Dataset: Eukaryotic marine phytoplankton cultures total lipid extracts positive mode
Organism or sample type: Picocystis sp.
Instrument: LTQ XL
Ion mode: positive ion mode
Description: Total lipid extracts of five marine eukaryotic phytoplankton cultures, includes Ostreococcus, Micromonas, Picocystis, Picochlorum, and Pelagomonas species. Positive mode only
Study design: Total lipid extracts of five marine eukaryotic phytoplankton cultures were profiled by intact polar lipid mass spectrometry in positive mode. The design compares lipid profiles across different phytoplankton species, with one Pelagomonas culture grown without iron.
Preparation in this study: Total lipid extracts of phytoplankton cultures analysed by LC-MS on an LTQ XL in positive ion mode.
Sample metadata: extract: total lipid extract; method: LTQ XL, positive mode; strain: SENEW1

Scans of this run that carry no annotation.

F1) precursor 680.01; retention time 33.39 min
strong (>30%): 661.1617 662.2824 623.2428
medium (5-30%): 624.2598 620.0931 619.0800 663.3026 605.3618 670.0168 184.0483 568.1555 485.2104 633.5085 606.5214 621.4698 607.5992 642.9969 653.1818

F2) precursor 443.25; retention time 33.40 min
strong (>30%): 399.1698 400.1342
medium (5-30%): 413.2113 415.2051

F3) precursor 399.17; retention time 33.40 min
strong (>30%): 355.1620
medium (5-30%): 371.2034 356.0415 370.0228 369.0887 383.0586 328.0133

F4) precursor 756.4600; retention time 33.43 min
strong (>30%): 615.4199 737.1508 738.1268
medium (5-30%): 496.3934 696.4345 695.4883 713.3979 739.2117 616.5408 500.2604 614.3621 481.2946 518.3052 711.4435 746.3135 478.3874 495.6033 721.5577

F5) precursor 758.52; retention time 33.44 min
strong (>30%): 281.0671 637.7971 616.3453 502.9035 740.4235 617.5381 341.0508 429.0259 496.2866
medium (5-30%): 739.2413 618.5204 615.3347 741.3972 282.0614 610.8428 619.3057 635.6046 721.4894

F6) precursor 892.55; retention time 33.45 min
strong (>30%): 875.3150
medium (5-30%): 613.2473 876.3847 831.4782 329.0671 679.3484 614.2320
weak (<5%): 353.1463 285.1533 873.5734 309.2222 441.1002

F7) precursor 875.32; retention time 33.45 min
strong (>30%): 679.3160 787.3303 597.3021 831.3290 329.2234 441.2000 397.2077 285.1752 352.9294
medium (5-30%): 591.2214 593.1050 637.1059 856.3071 635.3348 567.2415 595.2819 529.2541 830.4212

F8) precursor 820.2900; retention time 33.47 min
strong (>30%): 761.3417 802.4792 760.4239 801.3836
medium (5-30%): 759.5446 636.4111 803.4240 549.5007 637.4200 547.4704 521.3815 758.8693 679.7281 800.5798 635.5516 790.0143 560.3314 575.4674

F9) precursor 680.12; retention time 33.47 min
strong (>30%): 661.3278 662.4344 663.3608 623.1809 660.4810
medium (5-30%): 619.1960 624.2427 670.1166 651.3511 620.4445 605.3154 621.2754 642.6823 183.9435 607.3051 643.5237 560.2964 566.8677

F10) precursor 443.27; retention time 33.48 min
strong (>30%): 399.1606 400.1621
medium (5-30%): 413.2141 356.8447
weak (<5%): 414.1785 415.2178

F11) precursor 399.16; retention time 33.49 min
strong (>30%): 355.0451
medium (5-30%): 356.1070 371.1163 263.0891 384.2034
weak (<5%): 325.0047 327.9096

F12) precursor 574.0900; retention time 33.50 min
strong (>30%): 556.7558 539.2805 331.1392
medium (5-30%): 313.3138

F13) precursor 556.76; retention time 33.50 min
strong (>30%): 313.3107 330.9884 539.2134
medium (5-30%): 529.2070 492.0600 537.5220 499.0890 535.7357 541.1894 527.8896 497.0047 523.0626 503.0405 530.2145 417.5139 543.2327
weak (<5%): 525.2764 373.2001

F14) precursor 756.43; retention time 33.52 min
strong (>30%): 615.4556 738.2548
medium (5-30%): 652.3935 737.1056 616.4777 695.6797 696.5228 601.3248 483.3511 713.9363 359.3801 718.6113 710.6821 500.4365 721.4067 496.3535 510.5900 497.3617

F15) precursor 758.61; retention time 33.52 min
strong (>30%): 616.4241 281.0571 637.6974 739.7563 617.6826 503.0833 429.0278 697.3062
medium (5-30%): 740.7235 502.3721 659.4879 698.4304 741.5007 738.8809 355.0019 638.8804 619.2336 497.3484

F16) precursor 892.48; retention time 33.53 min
strong (>30%): 875.4066
medium (5-30%): 613.1377 876.3259 874.7868 831.4845 614.2944 679.2097 329.0824 353.1256 285.2311 309.1562
weak (<5%): 873.4093 397.1700 441.1105 833.5464

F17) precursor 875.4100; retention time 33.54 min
strong (>30%): 787.3415 329.0998 679.2538 264.9680 831.2214 309.1201 597.1849 485.2682 513.3900 397.2212 596.3511 285.1210 523.1389 593.3108 441.2061 567.2879 423.3569
medium (5-30%): 611.3797

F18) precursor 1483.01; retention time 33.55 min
strong (>30%): 1413.3757 1445.3467 1422.6393 1455.8275 1268.7460 1449.6708 1350.1099 1425.8372 1333.5212 1463.8730 1407.3988 1447.6702 1421.0602 1456.9603 1204.7756 1039.8273 1382.2205 1458.3601

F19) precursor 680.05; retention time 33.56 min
strong (>30%): 663.2790 661.2919 662.4218 623.1948
medium (5-30%): 619.3156 605.2541 669.1525 643.7509 669.9797 484.6592 567.2675 568.2038 183.9728 635.2426 624.1397 467.2397 593.7741 647.2743

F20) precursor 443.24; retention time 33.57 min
strong (>30%): 399.1984
medium (5-30%): 400.1850 413.1928 356.8408
weak (<5%): 414.1587 415.1562

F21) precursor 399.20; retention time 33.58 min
strong (>30%): 355.0962
medium (5-30%): 356.1623 369.0700 371.0891 370.1098
weak (<5%): 372.1740 340.8811

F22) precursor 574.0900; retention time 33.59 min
strong (>30%): 556.9055 331.0728 539.2333
medium (5-30%): 556.2286 313.2950
weak (<5%): 515.3287

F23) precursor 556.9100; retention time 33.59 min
strong (>30%): 313.2695 331.1099 539.1938
medium (5-30%): 283.1663 244.1290 474.2751 484.3651
weak (<5%): 425.2304

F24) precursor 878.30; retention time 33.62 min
strong (>30%): 861.3410 577.4776 579.4994 603.4211 578.4951
medium (5-30%): 859.5327 860.5338 604.5065 605.4924 817.4186 679.2789 576.4701 575.4951 353.1465 441.2164 616.5196
weak (<5%): 315.0319 397.1542

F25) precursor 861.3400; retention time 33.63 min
strong (>30%): 603.4465 577.4993 801.4164 679.3378 579.6910
medium (5-30%): 315.2484 817.4194 578.6995 677.5142 265.2032 441.1437 353.1877 841.6492 773.2791 581.2392 582.4491 605.5436 505.3157

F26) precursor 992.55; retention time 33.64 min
strong (>30%): 975.3992
medium (5-30%): 974.7460 385.1348 931.2422 713.2201 723.2722 341.1898
weak (<5%): 397.0709 976.3520

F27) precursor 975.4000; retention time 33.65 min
strong (>30%): 385.2882 836.5107 353.0279 887.3055 931.2421 696.3278 693.0132 441.1640 623.3912 309.2625
medium (5-30%): 341.1692 949.0743 736.7917 831.2437 711.4502 939.2498 429.3226 396.8966

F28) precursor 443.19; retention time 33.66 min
strong (>30%): 399.1310 400.1335
medium (5-30%): 413.1924 356.8291
weak (<5%): 415.2559 414.2102

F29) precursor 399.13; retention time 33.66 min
strong (>30%): 355.1879 356.1705
medium (5-30%): 371.3030 263.1588 369.1241
weak (<5%): 372.2755

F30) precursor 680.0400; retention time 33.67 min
strong (>30%): 663.3978 661.2850 623.3940 662.3468
medium (5-30%): 633.1816 644.2179 622.5695 511.0784 491.4984 605.2974 620.6103 576.5325 336.1552 442.4700 619.3405 635.3826 660.1279 624.3431

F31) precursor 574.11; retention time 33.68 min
strong (>30%): 556.9324 331.0344 539.3580
medium (5-30%): 556.2477 313.2245
weak (<5%): 555.1913 538.7242

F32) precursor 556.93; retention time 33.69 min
strong (>30%): 331.0579 313.3083 539.2139
medium (5-30%): 513.9727
weak (<5%): 538.1669

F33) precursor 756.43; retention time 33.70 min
strong (>30%): 615.4594 737.0578 738.2053
medium (5-30%): 696.3835 496.3080 478.3810 713.3838 652.3747 500.3251 495.3516 359.3561 481.4054 616.4565 746.5530 697.3926 724.3403 483.3416 739.3209

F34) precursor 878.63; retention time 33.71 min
strong (>30%): 861.3981 577.4108 579.4836
medium (5-30%): 578.4916 603.5115 860.7100 862.3895 604.6005 605.5154 859.5842 575.4077 679.2740 580.6054 441.2104 314.9390 353.1578 309.1706 817.2852

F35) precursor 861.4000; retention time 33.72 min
strong (>30%): 679.3354 817.3847 603.5292 353.3806 309.1929 441.1572 577.2307 722.7200 265.1189 579.3444 773.0236 842.2001 484.9427 578.2823 315.0576 802.3616 604.5408 697.8128

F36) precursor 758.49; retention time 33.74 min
strong (>30%): 616.5215 637.7844 281.0438 502.9852 617.7066 739.1578 619.1785 697.3931
medium (5-30%): 740.3638 429.1135 746.0765 741.3548 355.0518 496.3875 698.1605 748.5694 619.8408 726.8887

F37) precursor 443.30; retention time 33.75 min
strong (>30%): 399.1441
medium (5-30%): 400.1643 356.8701 413.1983 415.1929 339.7512
weak (<5%): 414.1936 357.8096

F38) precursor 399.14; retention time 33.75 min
strong (>30%): 355.0214 356.0659
medium (5-30%): 369.1183 371.2004 369.9779

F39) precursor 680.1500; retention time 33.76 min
strong (>30%): 663.3685 662.5616 660.9783 623.1912
medium (5-30%): 661.5944 624.2305 678.4514 620.1581 644.1975 635.2633 605.2328 643.4750 669.8292 621.3635 619.0406 639.1807 642.6213 645.8130

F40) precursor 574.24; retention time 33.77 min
strong (>30%): 556.8392 539.1778 331.0569
medium (5-30%): 556.0927 313.2984

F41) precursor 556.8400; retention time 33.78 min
strong (>30%): 331.1368 313.2827 539.1413
medium (5-30%): 541.4952
weak (<5%): 467.9053 306.8768 472.5193

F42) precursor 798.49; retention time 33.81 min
strong (>30%): 760.7562 738.4037 762.8149 739.4149 780.3936 761.8256
medium (5-30%): 779.4044 740.4490 737.3991 523.4662 551.5905 657.3524 614.5219 524.4572 537.4250 615.5313 597.4405 496.4163

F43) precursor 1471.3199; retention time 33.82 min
strong (>30%): 1333.9794 1449.6718 1429.7418 1362.6907 1343.5369 1408.0548
medium (5-30%): 1331.6804 1264.5415 740.3264 1385.2194 1383.3518 1306.8235 1432.5815 1435.3397 1321.7417 1328.9072 1291.2466 1437.6334

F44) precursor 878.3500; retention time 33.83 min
strong (>30%): 861.3536 577.4442 579.5318
medium (5-30%): 578.5159 603.5203 859.4638 860.6313 605.5173 604.5239 575.4905 315.1669 817.2631 576.5990 309.0919
weak (<5%): 679.3851 265.0943

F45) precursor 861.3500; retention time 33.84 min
strong (>30%): 577.4868 603.5673 773.2072
medium (5-30%): 679.2958 817.4597 605.3588 309.0174 579.1611 353.1396 801.5568 841.4712 604.4424 485.2717 573.2131 396.9406 271.1931 535.2361 591.5319

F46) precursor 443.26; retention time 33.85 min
strong (>30%): 399.1385 400.1831
medium (5-30%): 356.8189 413.1756 415.2772 339.7942
weak (<5%): 357.8044 414.3064

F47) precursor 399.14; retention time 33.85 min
strong (>30%): 355.1513
medium (5-30%): 356.2453 383.9075 369.0724 263.0957
weak (<5%): 339.9772 371.1952

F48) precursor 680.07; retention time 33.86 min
strong (>30%): 663.3036 661.2556 662.3864
medium (5-30%): 623.2437 619.0507 624.4114 540.7344 644.0101 567.3008 660.2825 668.7462 607.3345 622.6253 649.6780 620.0533 637.6703 636.3256
weak (<5%): 591.4183

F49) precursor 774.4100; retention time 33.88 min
strong (>30%): 756.4695 757.4466 742.4387 755.6218 743.5594
medium (5-30%): 496.3107 693.5877 715.4150 518.4604 737.1877 478.3904 591.4404 730.4642 728.0743 714.2269 765.0858 763.9306 763.1263

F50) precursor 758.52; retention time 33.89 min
strong (>30%): 496.3366 281.1217 615.4095 739.2469 616.3909 502.3449 637.7957 740.3885 478.3212 503.0055 741.4520 500.2239
medium (5-30%): 341.0373 713.5201 429.1035 714.5010 575.4632 721.3395

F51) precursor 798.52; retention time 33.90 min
strong (>30%): 738.4691 760.7806 762.7656 739.4174 780.4543
medium (5-30%): 761.7955 779.3804 523.4157 737.2418 524.4462 657.4598 658.4564 615.4556 781.5025 614.5201 537.4130 552.5246 538.3699

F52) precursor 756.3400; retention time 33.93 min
strong (>30%): 615.3847 738.1107
medium (5-30%): 616.6361 713.4664 359.2038 695.4632 739.2963 737.1390 652.3160 696.3781 500.2985 496.3460 481.5179 712.4216 617.6526 748.7057 719.4513 747.4803

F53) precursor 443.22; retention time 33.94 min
strong (>30%): 399.1460 356.8032 400.1206
medium (5-30%): 339.7997 413.1605 357.7570 414.1817 424.9761 423.8731
weak (<5%): 367.9712

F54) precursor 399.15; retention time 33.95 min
strong (>30%): 355.1129 356.1507
medium (5-30%): 263.0797 371.1869 356.8109
weak (<5%): 358.1147

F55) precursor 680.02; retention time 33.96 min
strong (>30%): 661.4566 663.3365 623.2701 660.7730 662.4262
medium (5-30%): 516.2247 624.3405 622.5347 678.3636 567.2860 656.6524 621.3209 647.2176 591.2088 671.6277 581.9536 633.4419 648.3983

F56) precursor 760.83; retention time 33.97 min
strong (>30%): 639.7191
medium (5-30%): 640.8173 441.9971 584.9770 281.0257 743.0486 637.7178 741.3275 742.2045 504.2042 503.0417 549.8952
weak (<5%): 724.1585 533.1464 701.1574

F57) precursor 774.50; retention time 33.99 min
strong (>30%): 742.5328 756.3614 755.3586 496.3732 757.2783 693.4300 478.3132 764.1961
medium (5-30%): 743.4745 518.2936 591.3090 715.5364 761.3126 573.5507 635.0250 495.4274 579.3593 692.3925

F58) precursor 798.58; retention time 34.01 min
strong (>30%): 738.4208 760.7831 762.7802 739.4011 780.4391 761.8460
medium (5-30%): 779.3984 737.5645 524.4435 657.5316 614.4954 740.4292 523.5132 658.4240 782.3077 615.5212 781.4520 597.3508

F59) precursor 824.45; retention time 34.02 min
strong (>30%): 551.5351 806.3362 805.3611 765.4332 763.3146 764.4222 549.4674 523.4176
medium (5-30%): 804.6262 641.4372 550.4191 577.5211 766.4006 552.5013 537.5253 578.5102 522.5746 560.1733

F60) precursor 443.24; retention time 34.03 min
strong (>30%): 399.1458 356.8832 400.1653
medium (5-30%): 413.0560 339.6942 357.8294 423.9673 414.1059 425.2063 340.8175 415.2657
weak (<5%): 367.8712

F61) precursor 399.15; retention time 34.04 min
strong (>30%): 355.0532 356.0669
medium (5-30%): 357.8908 369.0180 371.1418 370.1871
weak (<5%): 356.7930 383.9666

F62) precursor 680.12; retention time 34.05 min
strong (>30%): 663.4013 661.3470 662.3243 516.3035
medium (5-30%): 623.2097 660.4688 671.6911 515.6148 618.8137 517.3271 605.4178 635.5206 638.0966 669.8389 624.2741 566.9213 607.3740 621.0949

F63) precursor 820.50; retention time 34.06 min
strong (>30%): 761.4291 802.4891 801.5026 762.4396 549.4850 803.4085 760.3187
medium (5-30%): 637.4228 521.4506 547.3834 575.3777 788.8455 636.3819 619.3590 605.2771 785.3049 638.5460 680.4637

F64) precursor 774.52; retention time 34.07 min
strong (>30%): 756.4895 742.5280 755.3942 743.5676 496.3518 518.2803
medium (5-30%): 757.3622 752.1600 765.1125 478.3438 693.4070 573.5132 712.9536 634.0656 730.4611 715.4205 713.8230 744.6086

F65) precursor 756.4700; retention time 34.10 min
strong (>30%): 615.3959 738.1648
medium (5-30%): 737.2374 713.3566 695.6915 616.5432 601.1701 509.4996 617.4713 709.6390 496.3133 739.2936 696.4858 359.1818 679.4030 483.3118 652.3489 719.1707

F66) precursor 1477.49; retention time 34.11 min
strong (>30%): 1451.6515 1361.8687 1405.8947 1460.7133 1439.1344 1415.4860 1445.2919 1399.0659 1431.3621 1362.7356 1120.6914 1297.8599 1450.0258 1441.4272 1335.9312 1060.3322 1443.5867 526.2154

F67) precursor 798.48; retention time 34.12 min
strong (>30%): 738.4792 760.7887 739.4439 762.7798 737.5759
medium (5-30%): 780.3658 523.3783 761.8165 779.3511 614.4694 524.4335 537.4797 551.4965 495.5162 496.4256 657.3500 615.6409 538.4321

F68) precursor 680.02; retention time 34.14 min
strong (>30%): 516.3776 663.3680 661.3549 623.1952 662.5864 660.7193
medium (5-30%): 517.3937 515.2979 621.2613 624.2278 567.2589 643.9632 620.0950 635.1724 633.1071 540.1451 636.1812 642.6965

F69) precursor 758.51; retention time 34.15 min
strong (>30%): 281.0527 637.7126 616.4790 615.4843 739.6235 738.6913 617.4939 740.5496
medium (5-30%): 503.0348 496.2814 483.3243 722.5071 341.0775 698.3123 726.8784 715.7177 721.5401 282.0360

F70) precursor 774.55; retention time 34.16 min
strong (>30%): 756.4853 755.4758 496.3689 742.3160
medium (5-30%): 518.2081 693.4013 757.3806 573.5322 634.1486 743.2923 522.8951 715.3651 591.4244 517.2869 760.1031 478.3981 739.1212 744.9514

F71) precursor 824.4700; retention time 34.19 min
strong (>30%): 551.4472 806.4827 805.5258 765.3491 764.3865 763.3879
medium (5-30%): 523.4071 549.4854 804.7870 577.5263 703.3015 641.3885 537.4666 550.3865 766.4357 552.5043 565.4748 684.0745

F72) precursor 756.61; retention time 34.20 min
strong (>30%): 615.4664 737.8981 616.5194
medium (5-30%): 601.3026 496.2458 738.6351 696.4606 483.2595 500.2792 359.3771 736.7657 695.8312 652.4245 713.4966 721.6186 618.4252 478.2482 711.1089

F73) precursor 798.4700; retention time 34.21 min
strong (>30%): 760.7854 738.4025 739.4597 762.7109 780.3682
medium (5-30%): 523.5277 761.7917 779.3281 677.3765 737.2264 524.4865 551.4578 614.6293 538.4545 496.3198 597.4471 542.1292 495.3647

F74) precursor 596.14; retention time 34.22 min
strong (>30%): 561.2172 579.2243
medium (5-30%): 353.2690 577.0391 261.1473 578.0106 560.1862
weak (<5%): 335.2565
